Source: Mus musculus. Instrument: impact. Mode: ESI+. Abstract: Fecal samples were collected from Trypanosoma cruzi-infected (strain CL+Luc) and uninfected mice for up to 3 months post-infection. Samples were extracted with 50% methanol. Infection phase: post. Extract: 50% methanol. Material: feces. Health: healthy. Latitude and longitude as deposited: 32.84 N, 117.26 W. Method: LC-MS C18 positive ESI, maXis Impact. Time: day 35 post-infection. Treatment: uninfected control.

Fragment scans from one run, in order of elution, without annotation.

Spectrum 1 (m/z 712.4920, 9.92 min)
strong (>30%): 89.066 99.086 115.080 117.096 133.091 157.126 175.138 389.252 391.232 419.265 424.272 432.273 447.291 449.273 453.296 504.329 681.445 709.467

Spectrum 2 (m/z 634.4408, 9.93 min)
strong (>30%): 99.086 117.095 175.137 313.199 388.246 389.254 405.249 447.294 463.290 475.308 505.336 563.377 579.375 621.420 631.412 631.665 631.916 632.165

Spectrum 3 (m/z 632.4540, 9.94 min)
strong (>30%): 117.096 133.092 157.127 175.137 233.178 347.207 380.250 389.252 405.249 417.268 446.290 447.296 463.288 504.332 505.337 563.380 579.375 621.419

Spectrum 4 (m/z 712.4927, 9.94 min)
strong (>30%): 87.049 99.085 115.080 117.095 133.091 157.127 175.137 177.116 233.178 389.246 419.262 447.292 477.302 505.333 563.373 621.419 679.461 709.475

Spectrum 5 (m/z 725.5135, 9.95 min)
strong (>30%): 117.096 175.136 389.253 447.291 505.334 563.376 621.418 721.809 722.146 722.479 722.817
medium (5-30%): 99.086 115.080 133.091 157.126 393.213 469.293 679.460

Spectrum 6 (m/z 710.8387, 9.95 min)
strong (>30%): 117.096 133.090 157.126 175.136 233.176 447.289 563.374 707.132 707.467 707.803 708.136
medium (5-30%): 99.085 115.080 177.117 389.243 505.330 621.418 708.468

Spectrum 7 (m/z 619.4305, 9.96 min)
strong (>30%): 99.086 115.080 117.096 157.127 175.136 233.178 361.222 389.254 419.265 424.276 447.294 453.294 477.307 482.319 505.338 535.346 563.377 593.387

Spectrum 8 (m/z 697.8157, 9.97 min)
strong (>30%): 87.050 115.080 117.096 133.091 157.126 175.137 177.116 233.178 389.250 447.294 453.296 505.336 563.381 621.422 695.464 695.723 695.968 696.219

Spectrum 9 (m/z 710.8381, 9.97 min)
strong (>30%): 99.086 117.096 133.089 157.127 175.137 389.249 447.289 505.331 563.377 621.415 679.459 707.135 707.469 707.804
medium (5-30%): 115.080 233.178 349.187 476.299

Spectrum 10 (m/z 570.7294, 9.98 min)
strong (>30%): 117.096 175.136 313.202 331.212 371.241 380.255 389.253 438.288 447.293 448.296 496.332 503.319 505.336 506.340 525.357 563.374
medium (5-30%): 233.180 467.311

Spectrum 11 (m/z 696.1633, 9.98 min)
strong (>30%): 99.086 115.080 117.096 133.090 157.128 175.136 233.176 389.254 447.293 460.305 505.339 512.331 563.377 621.422 679.457 692.795 693.131 693.461

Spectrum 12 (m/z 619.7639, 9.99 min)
strong (>30%): 117.096 157.127 175.137 313.201 361.222 366.233 371.240 389.252 395.254 419.262 424.273 438.292 447.295 453.297 477.306 505.334 563.376 593.389

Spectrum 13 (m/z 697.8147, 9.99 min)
strong (>30%): 117.095 133.090 157.126 175.137 233.179 389.254 396.244 409.268 425.265 447.293 483.305 505.335 563.379 621.418 679.459 695.468 695.969 696.220

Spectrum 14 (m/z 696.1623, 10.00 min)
strong (>30%): 115.080 117.095 133.092 157.125 175.138 233.178 389.254 447.294 505.336 563.379 621.420 679.462 692.455 692.794 693.132 693.461
medium (5-30%): 363.202 483.307

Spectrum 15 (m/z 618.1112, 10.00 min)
strong (>30%): 117.096 175.137 361.222 380.250 389.253 409.273 419.264 424.273 438.291 447.294 448.295 453.296 477.305 482.318 505.336 535.347 563.377 593.388

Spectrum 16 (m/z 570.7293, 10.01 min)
strong (>30%): 117.095 175.137 313.199 331.208 371.243 389.254 409.260 438.295 447.290 448.294 467.313 505.340 506.343 563.377
medium (5-30%): 87.051 282.292 283.285 564.364

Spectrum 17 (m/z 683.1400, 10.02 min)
strong (>30%): 99.086 117.095 133.090 157.127 175.137 186.127 233.179 371.244 380.250 389.254 409.270 447.294 490.314 505.337 519.336 563.374 621.418 679.456

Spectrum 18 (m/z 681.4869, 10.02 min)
strong (>30%): 115.079 117.096 133.091 157.126 175.138 233.178 389.254 409.268 433.279 447.295 505.332 563.374 621.421 678.116 678.453 678.786 679.193 679.453

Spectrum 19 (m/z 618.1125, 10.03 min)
strong (>30%): 117.096 175.137 331.212 361.225 389.254 395.253 419.263 424.274 447.296 453.296 477.304 505.336 535.347 563.377 593.390 615.418 615.667 615.922

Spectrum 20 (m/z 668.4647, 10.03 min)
strong (>30%): 87.049 99.086 115.080 117.095 157.127 175.137 361.220 389.252 424.273 447.292 468.303 477.304 505.335 535.349 563.374 593.385 621.418 665.444

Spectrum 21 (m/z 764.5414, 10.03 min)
strong (>30%): 760.842 761.177 761.511 761.846
medium (5-30%): 117.096 175.138 380.246 409.270 438.290 447.293 467.313 496.332 525.353 621.419 679.462 712.478 737.502 762.181

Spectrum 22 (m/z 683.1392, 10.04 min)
strong (>30%): 117.096 133.090 157.126 175.137 374.232 389.253 409.268 432.273 438.290 447.294 461.291 490.313 505.335 519.336 563.377 621.419 667.427 679.453

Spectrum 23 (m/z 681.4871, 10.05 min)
strong (>30%): 117.095 157.126 175.138 377.218 389.252 432.273 438.288 447.295 461.295 490.313 505.335 563.378 609.381 621.416 677.784 678.118 678.453 679.458

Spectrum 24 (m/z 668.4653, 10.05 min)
strong (>30%): 99.085 117.095 157.127 175.137 233.177 313.203 389.251 391.230 409.267 410.261 433.278 447.294 468.301 497.324 505.337 563.378 621.419 665.440

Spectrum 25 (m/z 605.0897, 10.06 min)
strong (>30%): 117.096 175.136 186.128 233.177 313.203 331.213 375.239 389.251 402.262 431.281 433.278 447.296 460.304 491.321 505.333 549.363 563.378 603.413

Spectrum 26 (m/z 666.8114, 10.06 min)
strong (>30%): 117.096 175.137 233.179 389.255 439.283 447.293 505.335 563.377 621.419 623.398 663.199 663.448 663.698 663.779
medium (5-30%): 99.086 391.235 664.114 664.437

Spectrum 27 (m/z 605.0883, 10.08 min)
strong (>30%): 117.096 175.138 186.129 373.240 375.237 380.247 389.252 402.260 409.268 431.283 433.279 447.292 460.304 491.324 505.336 549.366 563.378 603.412

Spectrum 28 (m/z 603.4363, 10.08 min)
strong (>30%): 117.096 313.200 373.242 375.238 389.253 402.266 431.278 433.278 438.294 447.294 460.301 467.312 489.321 491.318 505.338 549.360 563.375
medium (5-30%): 175.136

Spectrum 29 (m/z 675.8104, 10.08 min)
strong (>30%): 117.096 175.138 389.253 447.296 505.335 621.418 653.776 673.956 674.206
medium (5-30%): 99.085 157.127 377.215 380.248 409.268 461.294 563.374 653.443 673.709

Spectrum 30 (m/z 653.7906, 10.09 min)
strong (>30%): 99.086 115.081 117.096 133.091 157.126 175.137 233.178 313.202 389.254 405.250 417.265 447.294 475.308 505.338 563.377 621.419 637.416 652.193

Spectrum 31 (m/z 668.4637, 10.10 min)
strong (>30%): 117.096 175.137 313.202 381.239 389.252 391.233 409.272 410.261 438.290 439.281 447.294 449.274 468.301 497.324 505.335 563.376 621.420 623.402

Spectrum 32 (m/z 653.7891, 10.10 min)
strong (>30%): 99.086 115.080 117.096 157.126 175.138 388.246 389.253 409.270 446.290 447.295 463.289 504.329 505.336 521.330 563.379 579.372 621.422 637.416

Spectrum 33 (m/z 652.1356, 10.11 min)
strong (>30%): 115.080 117.096 157.126 175.137 389.253 405.248 409.270 417.267 446.287 447.295 463.289 505.337 563.379 621.419 637.412 648.773 649.103 649.438

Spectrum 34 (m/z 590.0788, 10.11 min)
strong (>30%): 117.095 175.137 313.202 331.211 380.248 389.253 409.270 438.294 447.297 505.336 563.378 587.549 588.549
medium (5-30%): 157.125 371.243 409.772 448.294 467.310

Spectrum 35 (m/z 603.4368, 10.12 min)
strong (>30%): 117.096 175.136 331.209 375.241 389.254 402.262 409.268 431.281 433.277 438.287 447.295 460.304 467.310 489.323 491.321 505.332 549.362 563.379

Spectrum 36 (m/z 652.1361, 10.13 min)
strong (>30%): 99.085 117.096 157.126 175.137 388.246 389.253 405.248 417.267 446.287 447.294 463.289 475.310 504.328 505.336 563.378 579.371 621.419 637.413

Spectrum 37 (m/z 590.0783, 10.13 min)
strong (>30%): 117.095 313.202 331.213 380.248 389.254 409.267 438.291 447.293 467.309 505.335 563.378 587.549
medium (5-30%): 175.136 351.230 371.242 409.773 564.383 588.552

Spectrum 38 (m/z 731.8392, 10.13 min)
strong (>30%): 99.085 117.096 133.090 157.126 175.138 177.118 233.178 417.268 432.274 447.290 461.291 477.306 490.320 505.329 563.375 621.418 651.429 679.456

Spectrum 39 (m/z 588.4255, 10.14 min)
strong (>30%): 117.096 313.199 380.247 389.253 409.270 438.294 447.294 467.310 505.337 563.376
medium (5-30%): 175.137 331.211 351.226 371.244 448.295 467.814 496.334 564.381

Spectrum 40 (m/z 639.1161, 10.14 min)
strong (>30%): 117.096 175.138 233.178 361.223 389.253 409.268 419.262 424.276 447.294 453.296 477.307 482.319 505.336 563.378 621.423 635.673 637.187 637.436

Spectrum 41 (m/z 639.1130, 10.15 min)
strong (>30%): 99.086 117.096 175.138 361.224 389.253 419.263 424.278 447.296 453.295 477.306 482.318 505.336 563.378 593.387 621.418 636.936 637.186 637.437

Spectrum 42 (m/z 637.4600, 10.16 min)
strong (>30%): 117.096 175.137 313.202 389.254 419.263 424.276 447.292 477.304 482.315 505.337 563.376 593.388 621.422 634.093 634.918 635.168 635.419 635.667

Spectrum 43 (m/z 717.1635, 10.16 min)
strong (>30%): 87.049 89.065 99.085 115.080 117.096 133.091 157.127 175.137 233.179 395.253 402.262 446.287 447.295 454.287 477.305 505.339 563.376 709.470

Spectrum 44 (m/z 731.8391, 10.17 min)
strong (>30%): 99.085 115.081 117.096 133.090 157.127 175.137 233.178 389.250 409.268 418.257 447.290 476.299 505.330 534.340 563.372 621.418 679.462 697.434

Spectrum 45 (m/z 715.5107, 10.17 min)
strong (>30%): 99.084 117.096 133.090 157.126 175.137 233.178 447.294 505.338 711.806 712.140 712.475 712.811
medium (5-30%): 87.049 389.255 433.278 563.378 621.419 679.457

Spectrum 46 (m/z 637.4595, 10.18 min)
strong (>30%): 117.096 175.137 389.254 409.269 419.263 424.274 438.291 447.295 453.296 477.305 505.336 535.344 563.377 593.390 621.418 634.917 635.170 635.420

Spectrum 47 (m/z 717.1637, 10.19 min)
strong (>30%): 99.086 115.080 117.096 133.090 157.126 175.138 233.178 389.254 396.246 447.295 454.284 467.310 505.342 512.330 563.377 621.418 679.460 711.456

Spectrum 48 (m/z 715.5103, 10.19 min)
strong (>30%): 117.096 157.128 175.137 389.254 447.294 505.334 621.419 711.807 712.142 712.477
medium (5-30%): 99.086 115.081 541.350 563.375 653.414 679.462 711.453 712.810

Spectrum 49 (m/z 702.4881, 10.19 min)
strong (>30%): 99.087 117.097 133.091 157.127 175.138 389.253 395.253 405.249 419.265 424.272 446.287 447.293 453.293 463.288 563.380 651.426 695.457 699.973

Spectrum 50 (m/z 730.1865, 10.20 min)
strong (>30%): 99.086 117.095 175.136 389.250 447.291 505.331 563.372 621.418 679.459 726.484 726.818 727.152 727.482
medium (5-30%): 157.127 349.185 407.229 418.259 697.445

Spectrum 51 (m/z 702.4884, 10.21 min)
strong (>30%): 99.086 115.080 117.096 133.090 157.126 175.137 233.179 389.253 403.253 432.273 447.296 461.294 490.314 505.335 563.377 621.417 679.465 695.455

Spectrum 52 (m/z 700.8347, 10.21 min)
strong (>30%): 99.086 115.081 117.096 133.090 157.127 175.137 377.220 389.254 447.295 505.335 519.334 621.421 679.461 697.132 697.466 697.804 698.142 698.465

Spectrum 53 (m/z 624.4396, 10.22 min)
strong (>30%): 389.253 447.295 505.334 621.417 622.031
medium (5-30%): 99.086 108.090 115.080 117.095 175.137 233.177 331.212 375.239 402.262 431.282 489.323 563.375 607.405

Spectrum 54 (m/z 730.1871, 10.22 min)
strong (>30%): 175.136 389.247 447.289 505.330 563.372 621.415 679.462 726.486 726.817 727.149 727.479
medium (5-30%): 99.086 117.096 133.091 157.127 233.179 349.187 476.300

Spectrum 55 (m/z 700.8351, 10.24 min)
strong (>30%): 99.086 115.080 117.096 175.137 377.217 389.254 447.295 461.292 490.313 505.336 563.380 621.421 667.428 679.459 697.131 697.467 697.800 698.133

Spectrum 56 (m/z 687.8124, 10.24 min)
strong (>30%): 99.086 117.096 157.126 175.137 389.253 410.260 439.279 447.296 468.301 505.337 621.420 679.464 681.442 684.717 684.963 685.212 685.463 685.713

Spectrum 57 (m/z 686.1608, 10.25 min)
strong (>30%): 99.085 117.096 157.126 175.136 233.178 389.253 419.262 447.296 505.336 621.415 679.463 681.437 682.454 682.701 682.793 683.126 683.201 683.455

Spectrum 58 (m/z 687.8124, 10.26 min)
strong (>30%): 99.085 117.096 175.138 389.254 409.271 410.260 439.282 447.295 449.276 468.301 497.324 505.335 563.377 621.420 679.462 681.446 684.965 685.218

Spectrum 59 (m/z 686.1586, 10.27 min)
strong (>30%): 99.085 117.096 175.137 233.179 389.253 410.260 447.297 497.324 505.335 563.376 621.419 623.400 679.459 681.442 682.453 682.789 683.128 683.460

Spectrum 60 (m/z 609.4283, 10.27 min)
strong (>30%): 108.091 117.096 157.126 175.138 233.178 331.212 380.247 389.253 409.270 438.292 447.294 448.297 467.310 496.333 505.338 563.378 564.383
medium (5-30%): 313.199
